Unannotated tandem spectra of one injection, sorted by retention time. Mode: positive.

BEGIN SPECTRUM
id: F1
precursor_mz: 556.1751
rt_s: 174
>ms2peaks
[107.0493:3]
[159.0800:12]
[175.0143:4]
[209.0306:3]
[223.0630:7]
[224.0643:3]
[225.0608:5]
[231.0775:4]
[253.1263:2]
[266.9976:3]
[268.9955:5]
[281.0493:4]
[282.0508:4]
[283.0474:5]
[355.0720:7]
[356.0708:4]
[357.0713:24]
[371.1022:13]
[372.1033:8]
[373.0999:34]
[483.1940:8]
[521.1436:6]
[539.1533:7]
[539.2535:100]
[556.1733:20]
END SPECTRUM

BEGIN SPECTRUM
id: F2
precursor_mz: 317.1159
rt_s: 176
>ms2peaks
[59.0618:3]
[88.1105:1]
[98.9747:1]
[102.0904:2]
[132.0670:1]
[136.9281:2]
[142.0842:2]
[153.0938:1]
[154.0873:1]
[159.0836:1]
[173.0454:1]
[196.9188:2]
[196.9505:1]
[197.0793:1]
[233.1571:2]
[239.1006:1]
[246.2340:1]
[256.9659:13]
[257.1183:3]
[257.2653:1]
[258.2554:1]
[275.1481:1]
[282.2106:3]
[282.2523:2]
[300.1426:4]
[300.1957:1]
[300.2556:1]
[317.1141:100]
END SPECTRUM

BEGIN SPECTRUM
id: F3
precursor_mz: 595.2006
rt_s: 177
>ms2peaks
[59.0631:18]
[88.1121:1]
[143.1579:1]
[164.9182:1]
[238.9435:1]
[316.2807:1]
[317.1161:20]
[317.1981:1]
[317.2057:1]
[414.9630:1]
[428.9879:1]
[439.3427:1]
[449.2462:1]
[449.2776:1]
[472.9783:1]
[474.2407:1]
[533.1982:1]
[534.2628:1]
[535.1048:2]
[535.1943:4]
[535.2117:2]
[535.2446:1]
[535.2690:1]
[535.2997:2]
[535.3562:1]
[551.2108:1]
[559.0872:2]
[595.2029:100]
END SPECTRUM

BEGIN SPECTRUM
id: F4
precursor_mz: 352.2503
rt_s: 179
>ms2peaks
[59.0650:3]
[74.0980:100]
[84.0865:3]
[95.0889:4]
[102.0921:2]
[126.0913:9]
[127.0903:2]
[143.1517:3]
[144.1585:7]
[149.0240:4]
[167.1203:3]
[181.1057:2]
[209.1601:3]
[210.1685:7]
[223.1062:6]
[265.1740:3]
[279.0941:5]
[292.1443:2]
[292.2577:2]
[293.1209:3]
[310.1767:6]
[310.2810:4]
[335.2884:8]
END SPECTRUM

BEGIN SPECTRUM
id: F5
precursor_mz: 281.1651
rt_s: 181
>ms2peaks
[121.0271:5]
[149.0239:50]
[150.0269:72]
[151.0274:100]
[205.0867:5]
[206.0929:8]
[207.0922:17]
[248.9909:3]
[265.0185:3]
[281.1633:22]
END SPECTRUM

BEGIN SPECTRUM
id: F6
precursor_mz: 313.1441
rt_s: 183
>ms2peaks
[59.0597:3]
[65.0423:2]
[91.0555:73]
[110.0599:3]
[121.0323:3]
[149.0230:100]
[170.0745:4]
[205.0835:29]
[212.1285:6]
[229.1623:2]
[239.0688:8]
[271.9649:2]
[281.2539:3]
[295.2305:5]
[296.1928:2]
[313.1438:52]
END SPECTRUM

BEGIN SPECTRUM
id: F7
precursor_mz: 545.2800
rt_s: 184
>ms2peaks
[165.0266:4]
[183.0407:11]
[229.0018:33]
[361.1012:6]
[379.0966:6]
[379.1154:3]
[435.1673:100]
[485.1006:3]
[545.2861:46]
END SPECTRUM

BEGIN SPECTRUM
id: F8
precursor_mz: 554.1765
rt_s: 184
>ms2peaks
[207.0311:12]
[223.0642:26]
[248.9999:2]
[266.9995:22]
[281.0508:21]
[297.0857:7]
[341.0171:6]
[355.0699:61]
[371.1011:100]
[419.1800:2]
[429.0862:4]
[445.1277:4]
[519.1332:10]
[537.1289:3]
[537.1492:8]
[537.1758:3]
[537.4294:4]
[554.1798:19]
END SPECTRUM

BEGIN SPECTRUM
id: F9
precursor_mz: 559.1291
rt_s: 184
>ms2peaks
[59.0638:26]
[113.0619:3]
[376.0865:18]
[524.3856:14]
[542.1333:4]
[559.1213:100]
END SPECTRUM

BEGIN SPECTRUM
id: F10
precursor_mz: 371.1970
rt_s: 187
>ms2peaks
[59.0622:100]
[69.0343:3]
[88.1140:22]
[129.0529:13]
[139.0078:2]
[143.0884:9]
[179.0846:5]
[197.1027:11]
[250.9668:9]
[266.9972:6]
[288.2070:7]
[311.1927:14]
[313.1752:7]
[329.2020:11]
[353.2680:4]
[354.3286:15]
[354.3499:18]
[354.3738:11]
[355.0638:49]
END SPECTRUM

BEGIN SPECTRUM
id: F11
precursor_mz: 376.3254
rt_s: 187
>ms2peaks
[85.0741:4]
[88.1131:5]
[111.0806:5]
[151.1561:5]
[167.1530:11]
[209.1843:14]
[209.2052:5]
[210.1336:5]
[233.1685:6]
[256.9685:13]
[267.2586:12]
[267.2727:7]
[275.1851:5]
[285.2793:8]
[293.1946:11]
[310.3156:13]
[316.0190:3]
[334.1874:7]
[341.2006:13]
[341.2613:5]
[341.2794:20]
[341.3062:80]
[358.3089:4]
[358.3161:7]
[359.2129:8]
[359.2393:7]
[359.3133:61]
[376.3215:100]
END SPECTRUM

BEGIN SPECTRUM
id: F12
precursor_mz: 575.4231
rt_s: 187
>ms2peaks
[59.0614:15]
[72.0427:4]
[119.0845:2]
[133.1004:3]
[149.0223:55]
[150.0264:23]
[205.0858:45]
[206.0893:31]
[279.1565:100]
[280.1613:88]
[296.1926:5]
[310.2762:4]
[387.2951:22]
[387.3129:9]
[471.2583:4]
[499.3654:19]
[515.2224:4]
[515.2608:4]
[515.3041:10]
[517.3674:18]
[517.3903:4]
[540.3811:3]
[557.4601:5]
END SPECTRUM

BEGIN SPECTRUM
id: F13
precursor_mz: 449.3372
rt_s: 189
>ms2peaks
[59.0622:36]
[104.9935:8]
[117.0113:2]
[129.0110:3]
[213.0094:3]
[243.0150:17]
[307.2508:6]
[315.2206:8]
[361.0946:7]
[366.2526:6]
[367.2787:92]
[372.1148:3]
[387.1247:2]
[389.2583:41]
[393.0655:5]
[414.3147:2]
[417.1504:4]
[431.3442:3]
[432.3304:2]
[449.3340:100]
END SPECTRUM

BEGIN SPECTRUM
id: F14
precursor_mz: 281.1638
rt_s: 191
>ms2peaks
[121.0269:3]
[122.0303:5]
[123.0362:3]
[149.0228:64]
[150.0262:82]
[151.0283:100]
[205.0853:5]
[206.0881:7]
[207.0932:17]
[281.1625:26]
END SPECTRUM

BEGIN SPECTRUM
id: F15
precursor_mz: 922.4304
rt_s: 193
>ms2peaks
[521.1432:3]
[577.5009:1]
[594.1698:9]
[638.1616:61]
[656.1711:4]
[922.4366:100]
END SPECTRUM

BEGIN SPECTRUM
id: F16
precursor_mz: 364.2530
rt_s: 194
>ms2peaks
[57.0731:4]
[81.0732:2]
[83.0865:2]
[95.0894:3]
[110.1047:2]
[149.0213:4]
[152.0555:5]
[237.2436:3]
[253.2546:5]
[254.2541:4]
[255.2589:15]
[273.2771:3]
[281.2032:3]
[323.2263:100]
[327.2930:8]
[328.3004:4]
[329.2024:3]
[329.2485:2]
[329.2953:97]
[346.2957:4]
[347.3070:76]
[364.2545:9]
END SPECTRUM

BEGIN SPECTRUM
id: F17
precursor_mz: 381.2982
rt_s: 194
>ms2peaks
[59.0646:1]
[102.0887:1]
[102.1266:4]
[103.1339:2]
[149.0263:3]
[197.1308:2]
[206.0963:3]
[221.0440:1]
[223.1031:1]
[252.0489:1]
[260.9529:1]
[298.2004:2]
[321.0650:1]
[321.2130:2]
[321.2334:1]
[323.2213:16]
[363.3282:1]
[364.3269:3]
[381.2979:100]
END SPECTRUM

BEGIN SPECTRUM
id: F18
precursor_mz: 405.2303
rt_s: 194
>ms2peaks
[59.0617:2]
[127.0963:2]
[239.1485:2]
[322.2128:6]
[323.2287:66]
[327.2889:2]
[327.9543:6]
[345.2137:7]
[347.2210:2]
[364.2536:7]
[405.2277:100]
END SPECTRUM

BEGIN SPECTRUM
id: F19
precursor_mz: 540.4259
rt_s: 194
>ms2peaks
[149.0987:4]
[163.1060:3]
[165.0907:8]
[189.0912:5]
[191.1054:24]
[193.0830:4]
[209.1164:3]
[211.1025:6]
[229.1977:3]
[235.0938:12]
[253.1060:27]
[271.1180:7]
[323.1806:3]
[372.9720:4]
[400.9835:7]
[461.4006:3]
[480.1691:3]
[480.2191:4]
[481.2336:3]
[482.2528:4]
[487.4179:3]
[505.3852:10]
[505.4131:6]
[522.4000:10]
[522.4935:3]
[523.1067:6]
[523.3988:64]
[540.4292:100]
END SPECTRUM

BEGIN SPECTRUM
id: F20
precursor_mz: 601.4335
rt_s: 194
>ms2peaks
[59.0634:4]
[217.0512:1]
[220.1773:2]
[221.1750:1]
[222.1775:2]
[261.0356:1]
[261.0492:1]
[294.2796:1]
[336.2929:3]
[345.1176:1]
[413.3219:17]
[481.2094:11]
[499.2140:1]
[507.2751:1]
[525.3704:7]
[541.2268:2]
[541.2849:1]
[541.3631:2]
[543.3855:9]
[601.4302:100]
END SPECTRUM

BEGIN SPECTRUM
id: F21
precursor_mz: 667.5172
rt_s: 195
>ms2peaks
[301.1457:1]
[309.2111:14]
[322.2016:1]
[323.1125:1]
[323.2238:25]
[324.2361:1]
[341.2414:1]
[383.2454:4]
[511.4224:1]
[607.3179:1]
[607.4976:23]
[649.4320:1]
[667.5181:100]
END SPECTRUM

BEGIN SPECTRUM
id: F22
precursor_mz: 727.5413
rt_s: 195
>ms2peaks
[309.2086:11]
[323.2261:12]
[383.2519:5]
[443.2675:17]
[607.4966:19]
[667.5182:100]
[727.5443:16]
END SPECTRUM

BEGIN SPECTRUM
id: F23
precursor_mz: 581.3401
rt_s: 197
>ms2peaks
[59.0623:3]
[197.0876:1]
[219.1714:2]
[220.1777:1]
[301.1426:9]
[302.1458:14]
[302.1672:1]
[303.1471:11]
[581.3376:100]
END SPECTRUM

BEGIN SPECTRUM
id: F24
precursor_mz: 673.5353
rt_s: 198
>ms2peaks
[130.0930:3]
[329.2435:73]
[367.2775:17]
[382.2215:4]
[389.2740:3]
[394.2839:5]
[395.3145:3]
[399.2370:6]
[400.2355:7]
[400.2529:3]
[468.3754:9]
[484.3683:12]
[575.3875:8]
[613.2921:6]
[613.3425:3]
[613.5066:48]
[614.1871:7]
[614.2006:6]
[616.1775:16]
[616.2100:3]
[631.5283:3]
[632.1832:5]
[638.1508:7]
[638.4667:27]
[638.5181:6]
[656.3430:2]
[656.4993:10]
[673.5345:100]
END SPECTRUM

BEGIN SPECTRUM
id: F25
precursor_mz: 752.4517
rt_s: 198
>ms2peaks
[165.0918:5]
[175.1157:3]
[181.0604:7]
[184.0731:30]
[205.1168:4]
[247.0366:5]
[256.0905:5]
[322.0709:82]
[323.0847:14]
[391.2841:11]
[391.3138:4]
[401.2691:4]
[429.3695:100]
[429.4094:3]
[430.3783:53]
[648.4786:11]
[656.0808:5]
[690.4932:8]
[692.2031:10]
[692.2286:12]
[692.4702:9]
[692.5170:4]
[694.4478:5]
[716.2180:2]
[750.1244:8]
END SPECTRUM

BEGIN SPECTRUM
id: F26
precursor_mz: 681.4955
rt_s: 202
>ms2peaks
[89.0626:2]
[133.0858:2]
[177.1147:1]
[263.1356:1]
[291.1868:1]
[354.2436:1]
[385.3678:2]
[403.3036:1]
[413.2755:1]
[496.2707:3]
[551.3248:1]
[552.3230:1]
[561.2822:1]
[607.3867:1]
[608.3856:1]
[621.3039:1]
[621.3555:1]
[635.3781:1]
[645.4736:1]
[646.4440:1]
[646.4698:2]
[663.2328:1]
[663.4268:1]
[664.4544:12]
[672.9774:6]
[673.0072:1]
[673.4850:2]
[681.4969:100]
END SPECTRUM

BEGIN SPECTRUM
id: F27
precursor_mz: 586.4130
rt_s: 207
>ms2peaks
[88.1142:4]
[119.0853:20]
[135.0775:5]
[155.1732:6]
[196.1142:3]
[273.2527:5]
[281.1205:4]
[289.2466:15]
[299.1571:5]
[313.2566:3]
[313.2766:3]
[327.1733:8]
[397.3000:4]
[411.3204:7]
[424.3445:4]
[435.3071:7]
[439.3378:7]
[439.3567:10]
[449.2814:6]
[491.3517:7]
[551.3997:2]
[569.3442:8]
[569.3813:100]
[569.4392:9]
[586.4144:78]
END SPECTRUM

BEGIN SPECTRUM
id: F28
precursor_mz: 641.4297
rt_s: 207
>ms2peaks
[59.0662:8]
[111.0938:6]
[175.1237:3]
[219.1746:100]
[251.0955:3]
[251.1273:5]
[251.1671:5]
[301.1399:18]
[363.2509:12]
[363.2714:10]
[363.2976:8]
[413.2807:4]
[556.2098:3]
[567.3361:3]
[581.0977:6]
[581.2167:3]
[581.2622:10]
[581.3325:7]
[581.3784:4]
[606.4519:4]
[610.5881:4]
[624.3936:5]
[624.4435:3]
[624.4955:3]
[624.5282:3]
END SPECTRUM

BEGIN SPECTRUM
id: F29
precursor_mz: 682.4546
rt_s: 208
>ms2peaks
[89.0644:14]
[119.0845:21]
[133.0669:21]
[133.0849:12]
[237.1653:27]
[339.2847:10]
[369.3398:16]
[397.2029:22]
[411.1796:21]
[441.1880:11]
[531.2780:77]
[531.2982:32]
[545.2515:13]
[553.3326:16]
[600.4088:17]
[622.1936:30]
[622.2077:28]
[622.3249:14]
[629.4763:43]
[647.4835:19]
[665.3079:38]
[665.3475:100]
[665.4088:14]
[665.4593:45]
[665.4907:11]
[673.4976:18]
[673.9683:77]
[674.0078:28]
END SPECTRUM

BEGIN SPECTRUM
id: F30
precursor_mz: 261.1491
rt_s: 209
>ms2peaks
[59.0632:3]
[98.9757:100]
[99.9788:24]
[134.0743:3]
[139.9983:31]
[141.0068:19]
[141.0392:9]
[141.0663:4]
[143.0521:2]
[158.9993:26]
[159.0320:21]
[160.0018:19]
[160.0348:27]
[200.0263:5]
[201.0198:15]
[201.0387:3]
[201.0621:26]
[219.1142:3]
[219.1539:3]
[220.0899:4]
[226.1372:3]
[226.1488:7]
[226.1806:9]
[243.0909:2]
[243.1503:2]
[244.1217:7]
END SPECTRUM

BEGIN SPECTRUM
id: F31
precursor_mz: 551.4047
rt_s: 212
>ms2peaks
[59.0638:13]
[88.1135:6]
[149.0259:1]
[161.1032:2]
[175.1204:3]
[184.0769:2]
[319.0917:2]
[413.2351:2]
[431.2305:2]
[431.2498:9]
[463.3356:2]
[463.3659:2]
[463.3808:2]
[468.2062:5]
[474.2311:3]
[490.2578:3]
[491.1833:6]
[491.2205:4]
[491.2555:26]
[491.3397:1]
[510.2216:4]
[516.3387:2]
[516.3820:3]
[534.2751:9]
[534.3022:1]
[534.4630:3]
[543.3800:2]
[551.3996:100]
END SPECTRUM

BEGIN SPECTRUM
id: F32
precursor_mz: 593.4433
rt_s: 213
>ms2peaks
[89.0600:2]
[133.0860:5]
[155.0976:1]
[175.0969:1]
[177.1122:4]
[221.1392:2]
[243.1536:1]
[265.1609:1]
[295.6970:1]
[309.1795:1]
[309.2019:1]
[341.3383:1]
[385.3719:2]
[450.2818:1]
[458.7830:3]
[531.3580:1]
[533.1724:1]
[533.2440:1]
[558.4061:1]
[564.3469:1]
[576.3696:1]
[576.4169:1]
[584.9277:16]
[585.4272:8]
[591.3627:1]
[591.3829:1]
[591.5516:1]
[593.4404:100]
END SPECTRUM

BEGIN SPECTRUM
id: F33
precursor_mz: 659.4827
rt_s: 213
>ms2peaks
[129.1009:1]
[133.0841:2]
[177.1099:2]
[219.1071:2]
[221.1377:2]
[269.1358:2]
[269.2012:1]
[301.1398:9]
[313.2730:1]
[341.3451:1]
[381.2916:3]
[385.3676:1]
[413.2733:2]
[467.3764:3]
[468.3795:6]
[599.3081:2]
[599.3619:1]
[599.4086:2]
[618.2008:4]
[624.4365:2]
[624.4677:5]
[628.9544:1]
[642.4818:2]
[650.9672:9]
[651.4495:2]
[651.4854:2]
[657.4049:1]
[659.4775:100]
END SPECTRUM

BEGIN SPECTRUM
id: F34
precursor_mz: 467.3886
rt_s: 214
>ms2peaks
[59.0626:63]
[223.0618:14]
[226.0715:14]
[343.0184:50]
[344.0014:22]
[344.0393:6]
[349.2410:51]
[432.0637:6]
[432.0853:100]
[449.4011:32]
[450.1062:38]
[450.3830:26]
END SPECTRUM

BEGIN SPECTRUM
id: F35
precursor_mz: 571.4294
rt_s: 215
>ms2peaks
[71.0882:1]
[89.0583:3]
[97.1062:1]
[102.0693:1]
[117.0957:1]
[124.0802:1]
[125.1369:1]
[131.0681:1]
[133.0861:7]
[177.1111:6]
[199.1322:1]
[221.1404:1]
[243.1508:1]
[341.3449:3]
[342.3501:1]
[353.2113:1]
[385.3614:1]
[413.2709:8]
[436.7689:1]
[503.3000:2]
[511.2134:1]
[511.2546:1]
[536.3959:1]
[554.4238:1]
[562.9122:21]
[563.4103:5]
[563.4311:3]
[571.4268:100]
END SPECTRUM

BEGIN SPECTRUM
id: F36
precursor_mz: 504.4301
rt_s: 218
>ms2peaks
[59.0629:2]
[149.0221:4]
[164.0855:4]
[165.0927:7]
[279.1548:2]
[323.2293:3]
[353.2060:4]
[384.2495:2]
[391.2819:4]
[428.3641:100]
[446.3735:55]
[461.2572:3]
[469.3543:10]
[504.4230:53]
END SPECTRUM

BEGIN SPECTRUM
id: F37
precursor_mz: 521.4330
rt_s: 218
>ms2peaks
[59.0624:15]
[130.0946:1]
[243.2899:1]
[251.0885:1]
[400.9468:1]
[427.3482:2]
[427.3621:3]
[444.2616:1]
[445.3637:5]
[461.2605:1]
[463.2583:1]
[463.3814:3]
[503.3402:1]
[503.4248:1]
[504.3087:2]
[504.3428:1]
[519.7877:1]
[521.4318:100]
END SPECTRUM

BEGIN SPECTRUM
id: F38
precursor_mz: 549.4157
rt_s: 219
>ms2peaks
[71.0881:1]
[89.0598:5]
[133.0859:9]
[177.1114:5]
[204.9805:1]
[221.1356:3]
[243.1474:1]
[265.1630:2]
[273.1160:1]
[317.1068:8]
[341.3407:2]
[356.2945:1]
[385.3653:2]
[397.2563:1]
[406.2491:3]
[414.7621:2]
[489.2548:19]
[503.2987:1]
[531.3575:1]
[532.2703:1]
[532.2926:3]
[532.3837:2]
[532.4332:2]
[540.9040:33]
[541.4066:8]
[547.3466:2]
[547.6652:1]
[549.4161:100]
END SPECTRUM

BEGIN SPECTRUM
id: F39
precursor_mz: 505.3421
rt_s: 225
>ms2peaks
[59.0634:8]
[71.0872:2]
[89.0612:13]
[133.0856:18]
[177.1122:14]
[199.1256:3]
[221.1377:7]
[341.3452:3]
[362.2224:13]
[370.7369:4]
[373.3077:4]
[392.2866:5]
[397.2426:3]
[403.3775:3]
[409.1661:2]
[429.3676:5]
[446.3770:8]
[447.3810:37]
[459.2834:3]
[470.3616:4]
[476.3282:3]
[488.3643:11]
[495.3089:3]
[496.8762:100]
[497.3806:9]
[503.3066:7]
END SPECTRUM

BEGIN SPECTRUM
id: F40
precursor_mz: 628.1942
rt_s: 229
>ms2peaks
[207.0322:6]
[223.0632:25]
[241.0742:3]
[266.9984:19]
[281.0521:19]
[297.0817:8]
[341.0185:17]
[355.0710:85]
[371.1022:100]
[389.1127:2]
[429.0896:14]
[445.1198:29]
[593.1564:8]
[611.1698:6]
[628.1953:77]
END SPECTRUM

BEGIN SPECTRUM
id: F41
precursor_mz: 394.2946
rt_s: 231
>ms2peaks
[59.0623:35]
[72.0900:2]
[84.0817:1]
[88.1113:3]
[114.1307:3]
[116.1034:3]
[116.1387:2]
[122.0342:2]
[149.0223:28]
[150.0250:35]
[151.0273:38]
[152.0302:10]
[167.0285:8]
[168.0313:1]
[168.0390:5]
[169.0366:9]
[170.0381:2]
[195.1191:3]
[273.9563:3]
[281.1644:2]
[293.1801:5]
[293.2147:3]
[352.2386:4]
[377.2646:3]
[377.2875:4]
[377.3301:2]
[377.3393:3]
[394.2975:100]
END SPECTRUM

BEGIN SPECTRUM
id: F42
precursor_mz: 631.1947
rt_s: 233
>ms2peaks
[223.0631:7]
[224.0628:9]
[225.0566:6]
[266.9999:5]
[268.0009:7]
[268.9972:8]
[281.0469:5]
[282.0497:6]
[283.0519:5]
[284.0520:5]
[343.0187:4]
[344.0151:7]
[355.0713:11]
[356.0721:23]
[357.0690:25]
[358.0685:26]
[371.1040:8]
[372.1030:26]
[373.1014:30]
[374.1017:37]
[432.0871:7]
[446.1203:5]
[447.1108:5]
[447.1313:5]
[448.1161:15]
[596.1638:5]
[614.1671:6]
[631.1909:100]
END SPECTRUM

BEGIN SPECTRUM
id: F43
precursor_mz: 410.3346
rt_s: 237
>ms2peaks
[57.0748:5]
[59.0600:3]
[71.0876:5]
[86.0952:3]
[132.1378:28]
[149.0225:59]
[150.0272:49]
[151.0277:34]
[153.0913:8]
[154.0931:8]
[167.0317:3]
[168.0363:11]
[169.0405:4]
[262.1579:8]
[263.1558:11]
[280.1690:4]
[281.1642:8]
[309.1385:2]
[309.1814:2]
[327.1798:2]
[327.2002:2]
[375.2769:3]
[375.3261:3]
[375.3822:3]
[380.3081:3]
[393.2927:95]
[393.3248:6]
[410.3329:100]
END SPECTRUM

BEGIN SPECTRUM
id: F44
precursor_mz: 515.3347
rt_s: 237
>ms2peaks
[59.0657:1]
[125.1064:6]
[142.0199:1]
[151.0727:1]
[175.0361:1]
[198.0828:1]
[237.1227:1]
[301.1346:1]
[393.0370:1]
[395.2815:2]
[411.1690:1]
[414.2701:3]
[432.2371:2]
[455.3163:2]
[455.3362:3]
[456.3849:1]
[471.3397:21]
[480.3920:3]
[497.4483:1]
[498.3411:1]
[515.3342:100]
END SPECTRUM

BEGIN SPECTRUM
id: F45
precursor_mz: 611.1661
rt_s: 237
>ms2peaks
[132.1368:13]
[171.0817:15]
[175.1242:15]
[221.0668:23]
[251.0329:12]
[251.0485:24]
[267.0066:12]
[267.9992:12]
[281.0484:19]
[306.0443:20]
[314.2704:13]
[314.2855:13]
[317.1092:14]
[355.0660:74]
[356.0746:45]
[371.0903:15]
[371.1189:22]
[419.2302:16]
[423.3685:62]
[506.9798:17]
[508.8183:17]
[517.2548:43]
[524.3602:35]
[551.1375:18]
[576.4515:36]
[576.4963:27]
[576.5245:30]
[611.1716:100]
END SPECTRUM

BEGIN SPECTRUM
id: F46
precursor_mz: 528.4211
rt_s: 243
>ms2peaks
[67.0555:2]
[88.1109:5]
[138.0931:3]
[155.1049:2]
[181.1177:2]
[229.1375:3]
[229.1474:3]
[250.1770:3]
[255.1606:12]
[313.2733:19]
[339.2810:6]
[339.2950:9]
[405.3706:6]
[445.2935:3]
[461.4042:4]
[468.2073:2]
[493.2872:3]
[493.3872:100]
[511.2285:3]
[511.3623:5]
[511.3940:6]
[511.4152:3]
[511.4683:4]
[528.4161:67]
END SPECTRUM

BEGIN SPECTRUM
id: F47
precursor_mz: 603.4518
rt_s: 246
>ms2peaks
[59.0615:4]
[125.1153:1]
[165.0948:1]
[338.3157:1]
[415.3270:10]
[527.3839:7]
[543.1164:3]
[543.3516:1]
[544.3350:1]
[545.3979:6]
[601.4745:1]
[603.4515:100]
END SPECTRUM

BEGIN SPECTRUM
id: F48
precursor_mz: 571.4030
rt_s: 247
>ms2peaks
[149.0735:2]
[322.3109:2]
[364.3180:6]
[413.2624:3]
[441.3483:40]
[553.4061:18]
[571.3978:100]
END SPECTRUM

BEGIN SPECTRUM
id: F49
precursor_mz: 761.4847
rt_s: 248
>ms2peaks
[179.1066:2]
[184.0719:2]
[219.1741:56]
[688.3978:2]
[744.4625:6]
[761.4823:100]
END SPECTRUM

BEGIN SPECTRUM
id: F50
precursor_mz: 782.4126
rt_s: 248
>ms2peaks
[184.0723:61]
[623.5161:4]
[723.5040:4]
[764.5232:15]
[782.4188:100]
END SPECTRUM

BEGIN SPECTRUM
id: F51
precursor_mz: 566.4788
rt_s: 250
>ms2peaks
[88.1125:28]
[147.1184:2]
[161.1305:1]
[219.2153:1]
[233.2245:1]
[243.2090:1]
[287.2783:1]
[369.3518:49]
[419.3652:1]
[479.3677:4]
[549.3954:1]
[564.6509:1]
[566.4750:100]
END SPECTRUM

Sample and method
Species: Mus musculus
Medium: high fat diet for 10 weeks
Method: QTOF positive mode
Material: liver
Genotype: wild type
Study: Metabolomics Workbench ST000683 - GNPS - Untargeted Lipidomics for hepatic lipid profile wild type versus knockout
Tags: Metabolomics Workbench, ST000683, MS analysis
MassIVE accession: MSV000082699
